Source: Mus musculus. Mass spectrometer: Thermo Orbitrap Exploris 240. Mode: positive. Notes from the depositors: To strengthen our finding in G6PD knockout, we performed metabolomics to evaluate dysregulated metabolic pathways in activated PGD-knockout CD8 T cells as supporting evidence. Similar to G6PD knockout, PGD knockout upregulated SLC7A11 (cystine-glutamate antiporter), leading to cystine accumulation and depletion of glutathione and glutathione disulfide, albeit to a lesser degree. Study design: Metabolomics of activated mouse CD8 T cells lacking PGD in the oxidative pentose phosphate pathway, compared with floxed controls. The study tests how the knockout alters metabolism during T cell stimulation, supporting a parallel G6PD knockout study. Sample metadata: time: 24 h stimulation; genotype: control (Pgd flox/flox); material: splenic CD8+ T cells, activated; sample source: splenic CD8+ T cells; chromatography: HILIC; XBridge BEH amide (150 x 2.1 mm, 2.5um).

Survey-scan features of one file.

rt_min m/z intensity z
15.88 204.922 1.2e5 -
15.88 206.055 1.2e5 -
15.88 334.874 1.1e5 -
15.88 376.858 1.1e5 -
15.88 522.841 9.7e4 -
15.88 544.823 9.1e4 -
15.88 242.878 6.9e4 -
15.88 690.806 6.8e4 -
15.88 146.925 6.3e4 -
15.89 184.920 2.3e5 -
15.89 180.904 1.3e5 -
15.89 356.856 8.3e4 -
15.89 392.246 6.7e4 -
15.89 202.885 5.4e4 -
15.91 162.009 2.1e5 -
15.91 164.007 9.5e4 -
15.91 282.871 4.4e4 -
15.93 252.939 4.9e4 -
15.93 412.835 4.4e4 -
15.93 396.848 3.7e4 -
15.96 127.123 9.0e4 -
15.96 328.852 6.6e4 -
16.00 151.097 6.0e5 -
16.00 184.073 4.3e5 -
16.00 132.102 3.3e5 -
16.00 284.889 1.3e5 -
16.00 173.057 1.0e5 -
16.00 306.870 9.1e4 -
16.00 242.641 4.8e4 2
16.08 262.907 2.3e5 -
16.08 157.086 7.9e4 -
16.11 184.073 5.1e5 1
16.11 399.144 2.0e5 1
16.14 152.128 4.7e5 -
16.14 178.058 1.2e5 -
16.16 135.101 3.9e5 -
16.16 281.048 9.2e4 -
16.16 382.865 5.9e4 -
16.16 359.124 5.1e4 1
16.19 144.982 3.2e5 -
16.19 240.924 4.4e4 -
16.22 134.117 2.2e5 -
16.28 364.203 7.1e4 2
16.30 177.061 5.0e5 1
16.30 297.020 1.3e5 -
16.30 394.996 5.3e4 -
16.32 202.078 5.2e5 -
16.32 275.038 2.4e5 1
16.32 217.053 9.4e4 -
16.32 451.092 5.5e4 -
16.32 227.658 4.0e4 -
16.34 265.187 5.9e5 1
16.34 171.053 1.8e5 -
16.34 177.087 1.5e5 -
16.34 309.151 1.5e5 1
16.34 385.146 1.2e5 1
16.34 331.133 1.2e5 1
16.34 287.169 9.9e4 -
16.34 249.038 9.6e4 -
16.34 407.128 9.1e4 1
16.34 212.149 8.5e4 -
16.34 429.109 7.2e4 -
16.34 134.094 6.9e4 -
16.34 483.123 6.8e4 -
16.34 138.052 6.3e4 -
16.34 253.056 5.4e4 -
16.34 193.035 5.3e4 -
16.34 505.105 4.7e4 -
16.34 251.033 3.8e4 -
16.37 256.175 6.8e5 1
16.39 373.015 7.8e4 -
16.39 508.003 6.3e4 -
16.44 184.180 6.1e4 -
16.47 132.102 5.7e5 1
16.49 202.078 5.3e5 -
16.65 133.100 5.0e4 -
16.77 122.071 1.6e5 -
16.83 240.152 3.4e5 -
16.83 327.201 1.1e5 1
16.95 189.134 6.6e4 -
16.95 277.107 6.3e4 -
16.97 144.982 3.2e5 -
16.97 220.925 6.7e4 -
17.00 197.101 3.2e5 -
17.00 130.097 3.0e5 -
17.00 272.017 1.8e5 1
17.00 186.160 1.6e5 1
17.00 257.179 8.6e4 -
17.00 144.048 7.0e4 -
17.00 389.257 3.9e4 -
17.02 122.071 2.0e5 1
17.04 202.078 5.7e5 -
17.04 158.092 5.2e5 1
17.04 157.108 2.2e5 -
17.04 219.109 2.2e5 -
17.04 227.661 1.1e5 -
17.04 295.078 9.5e4 -
17.04 179.090 7.5e4 -
17.04 213.075 5.7e4 -
17.04 287.222 4.8e4 -
17.04 191.164 4.4e4 -
17.06 197.101 5.6e5 1
17.06 171.149 3.0e5 1
17.06 301.205 1.6e5 1
17.06 212.149 1.3e5 1
17.06 180.159 1.3e5 -
17.06 219.083 1.3e5 -
17.06 349.231 1.1e5 1
17.06 177.112 8.9e4 1
17.06 317.060 8.7e4 -
17.06 371.212 6.1e4 -
17.06 304.175 5.0e4 -
17.06 130.159 5.0e4 -
17.06 241.184 4.8e4 -
17.06 373.055 4.0e4 -
17.08 175.123 3.4e5 1
17.08 175.125 1.8e5 1
17.08 193.143 6.4e4 -
17.08 175.135 4.3e4 -
17.10 176.116 7.3e5 1
17.10 344.228 6.7e5 -
17.10 196.126 4.1e5 1
17.10 175.111 8.8e4 -
17.13 175.124 4.8e5 1
17.13 175.115 3.9e5 -
17.13 175.112 2.1e5 -
17.13 227.658 9.8e4 -
17.13 195.118 4.1e4 -
17.15 207.159 5.0e4 -
17.15 169.122 4.8e4 -
17.17 175.127 1.1e5 -
17.17 175.109 7.0e4 -
17.17 191.102 5.2e4 -
17.17 175.129 4.7e4 -
17.19 240.180 6.0e5 -
17.19 169.095 4.4e5 1
17.19 157.133 4.3e5 -
17.19 284.207 3.2e5 1
17.19 139.123 1.6e5 -
17.19 196.154 1.3e5 -
17.19 191.077 1.1e5 -
17.19 184.181 9.6e4 -
17.19 328.233 9.2e4 -
17.19 129.102 6.7e4 -
17.19 185.164 5.6e4 -
17.19 289.053 5.6e4 -
17.19 159.149 5.5e4 -
17.19 133.105 4.3e4 -
17.22 420.332 3.8e4 -
17.24 157.081 7.8e4 -
17.24 147.116 4.5e4 -
17.29 506.278 4.6e4 -
17.31 237.196 5.4e4 -
17.33 345.231 9.9e4 1
17.33 288.253 4.8e4 -
17.35 157.086 3.7e4 -
17.38 277.108 4.5e4 -
17.38 304.248 4.4e4 -
17.40 202.078 5.7e5 -
17.40 133.086 2.7e5 -
17.40 175.115 2.3e5 -
17.42 388.254 2.3e5 -
17.47 149.013 4.4e4 -
17.50 123.964 5.5e4 -
17.52 195.118 4.3e4 -
17.52 202.180 4.3e4 -
17.54 189.135 3.7e5 1
17.54 170.092 3.4e5 -
17.54 382.200 6.1e4 -
17.54 300.184 5.3e4 -
17.57 432.280 7.4e4 -
17.57 250.941 5.0e4 -
17.59 121.966 1.3e5 -
17.59 219.899 4.3e4 -
17.59 436.342 4.2e4 -
17.59 195.117 3.8e4 -
17.62 189.135 3.9e5 1
17.62 233.915 2.4e5 -
17.62 235.913 2.1e5 1
17.64 144.982 6.1e5 -
17.64 146.980 2.8e5 -
17.64 130.966 9.1e4 -
17.71 195.126 1.1e5 -
17.87 170.092 3.0e5 -
17.92 132.102 5.4e5 -
17.98 161.128 1.5e5 -
17.98 195.118 4.2e4 -
18.04 202.078 5.0e5 -
18.04 217.105 2.5e5 -
18.09 135.102 5.2e5 -
18.12 152.128 7.4e5 -
18.21 170.092 2.4e5 -
18.24 151.097 7.5e5 -
18.24 202.078 5.1e5 -
18.30 132.102 5.7e5 -
18.45 135.102 5.9e5 -
18.45 184.180 4.8e4 -
18.48 195.126 7.2e4 -
18.72 202.078 5.0e5 -
18.78 135.102 6.1e5 -
18.90 175.144 1.7e5 1
18.93 151.097 6.4e5 -
18.93 132.102 4.5e5 -
18.99 246.181 1.9e5 1
18.99 222.108 7.6e4 -
19.05 176.961 2.2e5 -
19.35 195.125 5.2e4 -
19.41 135.102 7.2e5 -
19.50 357.249 9.2e4 1
19.50 179.128 5.2e4 2
19.53 135.102 7.3e5 -
